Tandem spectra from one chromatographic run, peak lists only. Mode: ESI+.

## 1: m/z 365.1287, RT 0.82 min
strong (>30%): 305.073 101.954 363.277 363.248 363.219 342.158 303.101 134.044 203.919 205.094 351.764 306.786 260.965

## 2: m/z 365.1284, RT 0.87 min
strong (>30%): 365.133
medium (5-30%): 205.157 329.257 342.181 217.986 313.135 133.903 325.120 305.247 147.846

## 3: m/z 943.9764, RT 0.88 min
strong (>30%): 436.234 442.421 772.505 451.362 416.984 707.834 176.794 510.014 738.577 899.132 582.275 895.936 909.336 929.220 918.506 920.504 82.996
medium (5-30%): 902.029 728.975

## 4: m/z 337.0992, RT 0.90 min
strong (>30%): 212.180 321.324 245.102 247.050 128.113 275.112 306.123 321.213 227.086 278.244 157.083 248.024 137.054 285.045
medium (5-30%): 332.094

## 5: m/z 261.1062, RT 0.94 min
strong (>30%): 229.851 132.111 179.917 181.043 163.965 224.055 151.016 200.928 245.130 171.007 223.037 250.163 259.094 93.107 244.062 155.990 201.024 243.180 208.244 198.122 143.100
medium (5-30%): 220.160

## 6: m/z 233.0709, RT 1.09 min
strong (>30%): 129.002 158.963 129.018 231.171 187.034 208.975 190.969
medium (5-30%): 226.834

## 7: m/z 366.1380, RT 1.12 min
strong (>30%): 366.142
medium (5-30%): 330.927 359.390 364.304 224.180 295.204 310.790 114.916 347.228 237.128 309.238 317.191 323.217 183.108 146.962
weak (<5%): 325.343

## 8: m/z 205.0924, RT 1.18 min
strong (>30%): 188.069 142.064 159.085 130.069 143.070 141.950 147.058 107.048
medium (5-30%): 189.963 188.034

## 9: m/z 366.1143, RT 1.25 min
strong (>30%): 302.191 341.231 349.130 364.255 308.192 336.082
medium (5-30%): 265.158

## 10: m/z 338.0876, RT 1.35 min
strong (>30%): 192.893 148.149 266.066 195.935 336.333 295.198 271.004 291.914 313.209 220.281 225.108 267.155 336.374 321.217 115.891

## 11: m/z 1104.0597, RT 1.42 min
strong (>30%): 183.103
medium (5-30%): 184.107 514.428 500.115 200.824 943.992 893.745 945.006 585.531
weak (<5%): 865.675 868.494

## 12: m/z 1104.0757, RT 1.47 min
strong (>30%): 183.099 944.042 182.094
medium (5-30%): 93.047 922.044 365.144 576.941 839.581 1031.231 1039.980 1040.095 943.978 662.350 896.626 1011.911 412.505
weak (<5%): 1039.935 321.870 584.515

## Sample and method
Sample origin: Homo sapiens
Mass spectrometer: maXis
Method: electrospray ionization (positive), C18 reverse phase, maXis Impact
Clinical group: healthy
Extract: ethanol-water (1:1)
Material: skin swab
Project: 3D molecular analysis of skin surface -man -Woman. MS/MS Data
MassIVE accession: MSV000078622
